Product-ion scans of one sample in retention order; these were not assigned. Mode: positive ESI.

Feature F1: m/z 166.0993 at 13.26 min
83.0569,"162"
84.9439,"103"
109.0761,"114"
121.9602,"107"
124.0840,"151"
124.1008,"129"
125.0833,"449"
147.0729,"107"
166.0999,"1000"

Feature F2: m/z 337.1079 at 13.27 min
82.9433,"76"
135.1160,"72"
179.0947,"72"
226.9583,"79"
240.0797,"89"
268.9968,"62"
280.0348,"69"
281.3115,"66"
294.2566,"99"
310.0697,"56"
317.9023,"66"
319.2977,"86"
323.3591,"39"
328.9038,"59"
335.0972,"135"
335.2218,"138"
337.1053,"1000"

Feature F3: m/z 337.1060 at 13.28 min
82.9463,"58"
118.0645,"46"
134.9865,"79"
142.9329,"88"
150.0966,"129"
184.8887,"58"
190.9062,"79"
196.8676,"46"
207.9456,"79"
233.9022,"100"
282.2818,"96"
294.2220,"67"
294.9590,"75"
297.1666,"67"
298.8763,"100"
314.1971,"142"
314.2861,"71"
316.0526,"83"
335.1478,"179"
335.1810,"71"
337.1081,"1000"

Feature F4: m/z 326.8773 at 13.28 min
155.0901,"147"
156.1091,"161"
158.9639,"344"
210.8788,"280"
228.8891,"248"
232.8753,"206"
233.9014,"307"
234.9019,"161"
238.8779,"156"
251.9100,"206"
253.0869,"133"
253.9049,"165"
259.0930,"165"
261.8949,"908"
262.8979,"183"
263.8959,"142"
265.8879,"225"
271.0922,"257"
279.9066,"1000"
284.9067,"307"
296.1442,"142"
325.0827,"138"

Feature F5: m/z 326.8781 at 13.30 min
103.0766,"119"
115.9663,"147"
158.9646,"383"
194.8419,"112"
210.8949,"126"
233.8987,"168"
236.8928,"144"
243.8790,"130"
251.9085,"242"
256.8896,"260"
261.8938,"1000"
263.8914,"130"
265.8946,"147"
271.0955,"161"
279.9034,"520"
280.9007,"119"
281.8960,"312"
284.9112,"225"
286.9092,"242"
297.1086,"235"
312.7495,"172"
313.7450,"123"

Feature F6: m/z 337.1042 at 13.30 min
101.0333,"63"
131.9956,"89"
157.0879,"47"
167.9231,"76"
176.9735,"76"
180.0382,"85"
190.9006,"54"
222.9107,"63"
296.2428,"73"
296.3339,"70"
298.8717,"92"
310.1802,"60"
337.1075,"1000"

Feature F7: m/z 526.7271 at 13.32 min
80.9468,"135"
90.9787,"62"
107.9674,"65"
126.0800,"70"
152.9645,"62"
158.9617,"78"
168.9840,"81"
184.8823,"62"
190.9016,"1000"
191.9049,"91"
193.9094,"65"
208.9063,"133"
217.0363,"70"
242.0761,"60"
358.2046,"73"
358.8122,"73"
394.9595,"83"
418.2641,"73"
442.7425,"83"
478.0027,"68"
488.7014,"96"
508.4006,"65"

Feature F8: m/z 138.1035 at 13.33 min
111.0735,"111"
138.1060,"1000"

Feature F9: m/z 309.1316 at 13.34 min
80.9446,"119"
140.0652,"63"
140.9043,"59"
174.0235,"111"
179.9861,"100"
184.8871,"126"
187.1182,"130"
236.8259,"93"
238.9081,"96"
239.1304,"104"
240.0852,"78"
251.0733,"78"
251.1716,"81"
268.1177,"96"
269.1380,"107"
271.0964,"111"
288.9837,"67"
293.1411,"89"
307.0923,"81"
307.1997,"96"
307.2580,"107"
309.1309,"1000"

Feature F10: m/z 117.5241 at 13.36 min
76.9330,"333"
85.0416,"697"
86.0979,"1000"

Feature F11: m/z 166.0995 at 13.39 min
81.0396,"110"
82.9427,"88"
83.0589,"70"
84.0419,"62"
124.0872,"408"
125.0801,"199"
125.1049,"66"
147.0527,"107"
149.0749,"40"
149.1062,"62"
151.0531,"77"
166.1006,"1000"

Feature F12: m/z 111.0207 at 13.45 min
78.9991,"97"
88.0045,"327"
88.9992,"37"
96.0094,"97"
97.0100,"1000"
97.0602,"100"
98.0060,"201"
106.0169,"335"
107.0148,"175"
109.0171,"149"
111.0179,"120"

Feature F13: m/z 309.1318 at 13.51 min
90.9751,"107"
106.9396,"67"
111.0448,"92"
120.0801,"90"
125.0181,"62"
129.1327,"80"
139.0304,"57"
140.0836,"80"
143.0473,"55"
155.1745,"72"
176.1194,"72"
180.1083,"72"
225.2175,"60"
232.9921,"62"
243.8488,"55"
262.1241,"50"
263.2733,"57"
268.3067,"55"
275.1404,"57"
307.1232,"92"
307.2241,"132"
309.1298,"1000"

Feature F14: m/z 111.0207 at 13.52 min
79.0000,"206"
83.9980,"81"
88.0038,"388"
96.0673,"58"
97.0091,"1000"
98.0063,"212"
99.0072,"90"
100.0038,"104"
102.9546,"139"
106.0144,"867"
107.0154,"122"
109.0195,"180"
111.0228,"328"

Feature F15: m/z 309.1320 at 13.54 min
82.9440,"110"
90.9747,"73"
101.0707,"96"
109.0635,"83"
140.9629,"80"
155.9663,"70"
166.1340,"83"
190.9046,"70"
195.1042,"106"
215.1031,"83"
249.2682,"86"
251.0513,"106"
285.1707,"90"
285.8648,"70"
288.8632,"66"
307.2238,"76"
309.1308,"1000"

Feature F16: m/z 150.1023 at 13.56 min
80.9476,"1000"
106.0671,"329"
110.0696,"301"
122.0700,"562"
124.0719,"356"
134.0719,"356"

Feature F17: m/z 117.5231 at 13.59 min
75.0415,"815"
76.9324,"1000"
98.9580,"852"
100.0557,"630"
113.9565,"926"

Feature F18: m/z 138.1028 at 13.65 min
80.9455,"60"
97.0743,"64"
109.0750,"103"
110.0686,"53"
114.0915,"82"
116.9519,"74"
119.9573,"71"
120.9599,"53"
122.0764,"57"
135.0548,"92"
138.1005,"1000"

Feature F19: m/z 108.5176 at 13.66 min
108.0811,"1000"
108.5175,"924"

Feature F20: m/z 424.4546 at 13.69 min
90.9761,"39"
176.9831,"27"
177.1131,"22"
189.0881,"28"
200.1027,"35"
200.2016,"102"
221.9163,"32"
222.9359,"24"
228.2348,"40"
256.1108,"24"
266.9735,"25"
284.2896,"30"
309.9076,"26"
313.2990,"24"
326.1690,"31"
327.1652,"26"
331.2251,"32"
353.8017,"24"
386.2464,"27"
399.9072,"25"
407.3409,"36"
424.4514,"1000"

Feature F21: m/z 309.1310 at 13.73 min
80.9484,"222"
82.9472,"82"
90.9750,"96"
138.8849,"78"
139.0989,"89"
140.8973,"123"
163.9761,"58"
184.8927,"85"
190.9023,"181"
240.9666,"68"
266.2954,"72"
274.0302,"58"
309.1316,"1000"

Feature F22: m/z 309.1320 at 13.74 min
80.9482,"126"
90.9750,"233"
107.9657,"108"
123.0597,"188"
140.9007,"81"
158.9628,"72"
160.0318,"72"
172.9786,"112"
192.1069,"63"
200.1025,"103"
208.1198,"99"
266.0744,"103"
268.2992,"99"
270.8095,"135"
307.1979,"85"
309.1324,"1000"

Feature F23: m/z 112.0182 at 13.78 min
79.0004,"96"
85.0401,"48"
88.0041,"605"
89.0011,"501"
94.9808,"132"
97.0100,"1000"
98.0064,"273"
99.0071,"85"
101.0136,"115"
106.0157,"341"
107.0142,"262"
109.0176,"155"

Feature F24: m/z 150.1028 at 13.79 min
80.9466,"45"
90.9787,"120"
93.0530,"95"
119.0541,"145"
133.9284,"50"
150.1053,"1000"

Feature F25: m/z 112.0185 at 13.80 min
87.9776,"109"
88.0053,"547"
88.1055,"112"
89.0028,"196"
90.0008,"181"
97.0091,"1000"
98.0195,"225"
100.0115,"87"
104.9526,"58"
106.0138,"681"
107.0124,"380"
110.0176,"352"

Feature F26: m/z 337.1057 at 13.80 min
102.0610,"120"
130.9769,"64"
140.0659,"104"
158.9677,"204"
162.9110,"48"
167.1833,"68"
180.1060,"132"
190.8999,"72"
200.8626,"72"
200.9196,"56"
201.9781,"100"
208.9143,"88"
214.9302,"72"
283.0820,"92"
285.1805,"72"
296.9806,"68"
319.2282,"64"
319.3013,"68"
335.2235,"72"
337.1089,"1000"

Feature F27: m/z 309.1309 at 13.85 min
90.9758,"70"
107.9674,"110"
111.1146,"114"
126.0773,"88"
140.9043,"275"
185.0318,"95"
191.0596,"92"
206.9951,"51"
236.9075,"66"
238.1077,"106"
238.8572,"154"
240.9640,"73"
281.1709,"99"
307.1137,"81"
307.2358,"88"
307.2725,"51"
309.1336,"1000"

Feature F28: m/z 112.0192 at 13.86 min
78.9984,"58"
87.9939,"111"
88.9963,"87"
97.0110,"1000"
98.0073,"214"
98.9979,"53"
100.0159,"114"
106.0158,"257"
107.0131,"196"
108.0166,"47"
109.0172,"170"
110.0181,"172"

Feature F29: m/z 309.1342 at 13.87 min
80.9495,"64"
97.0694,"104"
180.9985,"91"
181.9348,"81"
195.1017,"81"
240.9682,"98"
291.1294,"98"
307.1628,"94"
307.2322,"71"
309.1323,"1000"

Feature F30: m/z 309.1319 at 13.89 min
80.9480,"52"
82.9434,"165"
145.0464,"44"
158.9684,"52"
172.9764,"91"
174.9418,"69"
190.9004,"89"
200.1100,"44"
212.0207,"59"
225.1902,"52"
238.9089,"72"
246.8617,"81"
249.1414,"74"
262.8802,"47"
265.1431,"79"
267.0974,"52"
268.8736,"99"
272.1518,"64"
284.8236,"44"
306.9465,"47"
307.1472,"49"
309.1330,"1000"

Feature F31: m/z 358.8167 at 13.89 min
81.0670,"871"
107.9518,"645"
107.9676,"839"
112.0768,"839"
133.9821,"903"
138.9842,"548"
146.9111,"1000"
160.9120,"645"
172.0165,"1000"
172.0411,"710"
185.8958,"839"
190.8993,"677"
204.9259,"774"
208.8703,"1000"
225.1118,"581"
250.9219,"806"
262.8786,"677"
316.8437,"806"
334.9846,"613"
338.3472,"806"
355.8262,"677"
357.1834,"742"

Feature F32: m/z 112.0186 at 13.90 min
79.9972,"73"
88.0059,"236"
89.0043,"160"
92.9084,"64"
97.0093,"1000"
98.0079,"513"
100.0148,"458"
101.0124,"64"
106.0148,"417"
106.9374,"38"
107.0118,"55"
109.0192,"522"
109.0683,"41"
110.0191,"67"
112.0196,"207"

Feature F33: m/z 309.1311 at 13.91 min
80.9465,"177"
82.9434,"159"
140.9065,"91"
172.9708,"77"
184.8852,"114"
216.1235,"109"
223.0951,"86"
225.9213,"136"
228.9604,"73"
235.1268,"136"
240.8206,"100"
240.9673,"82"
251.0831,"59"
264.1322,"91"
269.1237,"91"
274.1433,"109"
288.8517,"73"
307.1388,"141"
307.1841,"91"
309.1328,"1000"

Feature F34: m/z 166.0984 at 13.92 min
80.9495,"92"
83.0575,"145"
84.0774,"53"
124.0855,"592"
125.0675,"53"
125.0888,"78"
127.0848,"92"
127.1252,"56"
137.9872,"92"
148.0947,"73"
166.1016,"1000"

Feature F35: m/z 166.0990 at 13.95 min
80.9395,"53"
83.0593,"69"
110.0708,"83"
124.0502,"64"
124.0885,"463"
125.0830,"141"
125.9105,"53"
148.0683,"53"
148.0858,"249"
149.0839,"152"
166.0996,"1000"

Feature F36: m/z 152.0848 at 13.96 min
93.0443,"517"
95.0717,"379"
110.0713,"862"
111.0951,"362"
112.0582,"431"
123.0889,"259"
124.0914,"448"
134.0829,"362"
135.0585,"397"
152.0834,"1000"

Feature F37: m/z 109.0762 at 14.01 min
97.0103,"74"
106.0142,"67"
109.0775,"1000"

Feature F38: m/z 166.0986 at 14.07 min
84.0434,"105"
120.0824,"109"
123.9658,"50"
124.0440,"88"
124.0898,"389"
125.0618,"92"
125.0852,"402"
133.9741,"88"
148.0852,"184"
149.0918,"130"
166.1010,"1000"

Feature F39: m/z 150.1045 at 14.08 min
80.9490,"329"
82.9236,"48"
90.9601,"61"
110.0801,"43"
110.0973,"53"
132.1044,"104"
133.0752,"64"
134.0486,"45"
136.0999,"104"
137.0976,"43"
150.1034,"1000"

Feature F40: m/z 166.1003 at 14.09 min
80.9471,"72"
83.0614,"93"
123.0895,"89"
124.0870,"295"
125.0574,"68"
125.0795,"283"
134.9559,"76"
148.0642,"68"
148.0852,"371"
149.0580,"84"
149.0851,"84"
149.1009,"122"
166.1000,"1000"

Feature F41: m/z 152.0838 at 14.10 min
82.0645,"169"
110.0660,"161"
111.0858,"169"
123.0916,"113"
126.0705,"250"
133.0724,"186"
134.0575,"105"
152.0812,"1000"

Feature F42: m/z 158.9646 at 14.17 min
90.9768,"1000"
158.9624,"208"

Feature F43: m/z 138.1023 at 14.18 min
80.9467,"52"
83.0569,"58"
116.9734,"110"
126.9507,"68"
135.8350,"52"
138.1041,"1000"

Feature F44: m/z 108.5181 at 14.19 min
107.9686,"605"
108.0628,"268"
108.0826,"1000"
108.8744,"352"

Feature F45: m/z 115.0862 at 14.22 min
74.9371,"92"
75.9437,"141"
99.0054,"120"
115.0847,"1000"

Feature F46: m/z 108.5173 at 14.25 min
94.0547,"656"
97.0138,"1000"

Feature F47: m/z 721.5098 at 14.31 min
90.9756,"16"
148.9970,"29"
184.8917,"17"
190.8979,"14"
216.9209,"17"
327.0794,"14"
439.2043,"31"
495.2716,"54"
496.2789,"22"
551.3318,"62"
552.3358,"18"
575.5105,"26"
576.5305,"14"
597.4996,"32"
599.5033,"14"
607.3908,"41"
608.3986,"23"
608.6669,"13"
663.4545,"36"
685.4367,"1000"
686.4427,"101"
721.5086,"126"

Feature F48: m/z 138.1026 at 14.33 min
80.9486,"108"
82.0604,"51"
85.0763,"45"
94.0640,"90"
96.0793,"240"
98.0363,"69"
110.0697,"69"
111.0902,"84"
119.0613,"60"
138.1047,"1000"

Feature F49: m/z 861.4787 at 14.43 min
197.1861,"12"
240.9879,"18"
270.9898,"59"
301.2042,"24"
323.1530,"13"
323.2004,"14"
329.0262,"114"
330.0318,"17"
335.2509,"13"
491.8166,"12"
492.5125,"13"
582.6192,"13"
583.2576,"117"
583.3026,"12"
584.2551,"49"
605.2359,"133"
606.2407,"27"
607.2343,"17"
609.7847,"13"
636.4791,"13"
859.4282,"15"
861.4786,"1000"

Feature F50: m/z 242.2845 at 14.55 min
86.1037,"79"
90.9747,"137"
97.0977,"33"
106.9492,"55"
112.1279,"101"
125.9834,"79"
128.1335,"60"
158.9644,"112"
160.0778,"63"
169.0535,"85"
174.0309,"63"
183.0695,"49"
184.8960,"93"
187.0726,"38"
198.1200,"58"
213.1035,"63"
228.0412,"71"
240.2255,"58"
242.2866,"1000"

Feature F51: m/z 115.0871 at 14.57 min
97.1044,"75"
115.0876,"1000"

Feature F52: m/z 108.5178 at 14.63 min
80.9409,"79"
82.0654,"67"
83.9980,"94"
93.0355,"109"
93.0514,"210"
98.0142,"1000"
98.9500,"82"
100.0139,"97"
100.9605,"45"

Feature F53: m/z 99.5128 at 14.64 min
74.9389,"26"
79.0001,"153"
88.0041,"314"
88.0582,"56"
89.0060,"89"
93.0025,"44"
95.0602,"47"
97.0100,"1000"
98.0066,"93"

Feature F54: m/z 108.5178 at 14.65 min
74.9384,"30"
75.9831,"43"
86.0066,"49"
87.0033,"249"
89.9490,"35"
95.0129,"41"
95.9317,"33"
96.0097,"298"
97.0117,"155"
98.0141,"1000"
98.8891,"40"
99.0088,"40"
100.0113,"51"
101.0082,"45"
105.1174,"78"
106.0107,"85"

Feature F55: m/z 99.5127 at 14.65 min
74.9381,"15"
79.0003,"41"
87.0044,"150"
87.9813,"21"
88.0050,"415"
89.0019,"53"
90.9494,"30"
92.9478,"25"
96.0104,"18"
97.0102,"1000"
98.0071,"155"

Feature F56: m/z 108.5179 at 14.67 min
77.9896,"34"
82.0138,"81"
87.0043,"1000"
88.0070,"45"
89.0089,"61"
92.9461,"33"
93.0099,"47"
95.0185,"61"
95.0300,"80"
96.0092,"664"
97.0025,"50"
97.0279,"38"
98.0140,"784"
98.9498,"34"
99.0139,"117"
99.9448,"36"
104.0162,"50"
105.0142,"120"
106.0133,"81"

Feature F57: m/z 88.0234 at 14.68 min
78.0043,"889"
84.0022,"822"
86.0076,"1000"

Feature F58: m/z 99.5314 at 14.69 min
74.9373,"31"
79.0213,"48"
87.0059,"473"
88.0053,"430"
88.0252,"122"
90.9521,"45"
94.8818,"89"
96.0101,"417"
97.0103,"1000"
97.0326,"68"
98.0057,"180"

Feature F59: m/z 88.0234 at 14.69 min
74.9987,"491"
86.0077,"1000"
88.0239,"491"

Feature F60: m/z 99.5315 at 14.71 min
77.9983,"38"
79.0173,"36"
82.9975,"39"
87.0042,"1000"
87.0421,"32"
88.0036,"59"
88.0245,"249"
88.0546,"35"
90.9447,"57"
92.9476,"32"
95.0238,"39"
96.0095,"885"
97.0092,"484"
97.0284,"125"
98.0063,"174"

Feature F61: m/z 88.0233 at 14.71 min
86.0068,"1000"
86.0539,"275"
86.0725,"193"

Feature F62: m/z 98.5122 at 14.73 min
77.9994,"79"
86.0067,"128"
86.9030,"16"
86.9581,"28"
87.0045,"784"
87.0312,"29"
87.0971,"22"
88.0053,"46"
88.0216,"31"
90.9485,"94"
95.0108,"27"
96.0098,"1000"
97.0101,"105"

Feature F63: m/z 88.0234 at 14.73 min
84.0054,"324"
86.0053,"730"
86.0289,"865"
86.1137,"1000"

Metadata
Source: Citrus sinensis
Instrument: maXis 4G
Preparation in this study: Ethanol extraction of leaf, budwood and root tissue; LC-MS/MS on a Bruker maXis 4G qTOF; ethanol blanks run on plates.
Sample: strain: Hamlin scion; disease rating: 3; material: Leaf; genotype: rootstock Swingle; extract: ethanol; setting: orchard grove
Study: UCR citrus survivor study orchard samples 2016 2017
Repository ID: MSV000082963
